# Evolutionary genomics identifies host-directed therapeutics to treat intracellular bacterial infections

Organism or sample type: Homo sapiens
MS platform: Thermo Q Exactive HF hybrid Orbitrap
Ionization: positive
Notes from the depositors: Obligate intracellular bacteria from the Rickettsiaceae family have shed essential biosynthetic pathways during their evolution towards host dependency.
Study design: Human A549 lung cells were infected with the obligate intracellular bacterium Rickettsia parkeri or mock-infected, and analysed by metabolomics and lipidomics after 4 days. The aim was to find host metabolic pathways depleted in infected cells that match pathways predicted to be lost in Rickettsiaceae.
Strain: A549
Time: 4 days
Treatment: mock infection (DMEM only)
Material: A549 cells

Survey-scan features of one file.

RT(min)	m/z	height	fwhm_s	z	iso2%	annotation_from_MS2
9.58	842.7231	1.9e7	10	1	-	TG 50:5, C53H92O6 [M+NH4]+
9.58	1392.9908	3.6e7	7	1	38
9.61	1419.0055	1.7e8	7	1	41
9.61	1401.9793	1.7e7	7	1	41
9.61	1423.9568	1.3e7	7	1	-
9.62	766.6917	4.9e7	8	1	16	TG 44:1, C47H88O6 [M+NH4]+
9.62	968.7699	1.1e7	6	1	-	TG 60:12, C63H98O6 [M+NH4]+
9.64	994.7856	1.1e7	5	1	33	TG 62:13, C65H100O6 [M+NH4]+
9.65	862.7857	1.7e7	9	1	19
9.66	792.7075	1.4e8	9	1	18
9.68	1445.0210	8.8e7	8	1	43
9.69	876.8010	1.3e7	11	-	-
9.75	818.7232	1.7e8	11	1	19
9.75	888.8017	1.7e7	11	1	-
9.76	1471.0368	3.0e7	7	1	43
9.76	902.8169	1.6e7	12	1	22	C57H108NO6+
9.80	1433.0213	2.2e7	7	1	41
9.83	868.7388	3.0e7	6	1	-	TG 52:6, C55H94O6 [M+NH4]+
9.87	894.7545	1.0e8	9	1	-	TG 54:7, C57H96O6 [M+NH4]+
9.94	920.7701	1.4e8	8	1	-
9.95	1421.0216	4.1e7	7	1	39
9.95	844.7388	1.0e8	18	1	-	TG 50:4, C53H94O6 [M+NH4]+
9.95	806.7233	1.3e7	10	1	-	TG 47:2, C50H92O6 [M+NH4]+
9.96	833.7423	1.2e7	10	-	-
9.98	946.7858	4.1e7	9	1	-
9.99	1447.0372	1.5e8	7	1	43
9.99	832.7389	2.2e7	10	-	-	TG 49:3, C52H94O6 [M+NH4]+
9.99	1430.0102	1.4e7	8	1	46
10.01	870.7545	1.0e8	9	1	-	TG 52:5, C55H96O6 [M+NH4]+
10.03	858.7544	1.6e7	15	1	-	TG 51:4, C54H96O6 [M+NH4]+
10.04	896.7700	6.2e7	13	1	-
10.04	1473.0526	3.9e7	8	-	-
10.04	768.7075	2.3e7	5	1	16
10.04	1475.0596	1.9e7	8	-	-
10.07	1474.0561	3.7e7	7	-	-
10.09	864.8016	1.9e7	8	-	-
10.10	794.7233	1.9e8	7	1	17
10.10	878.8160	1.6e7	8	1	20
10.12	865.8045	1.3e7	8	-	-
10.13	890.8172	4.7e7	9	1	21	C56H108NO6+
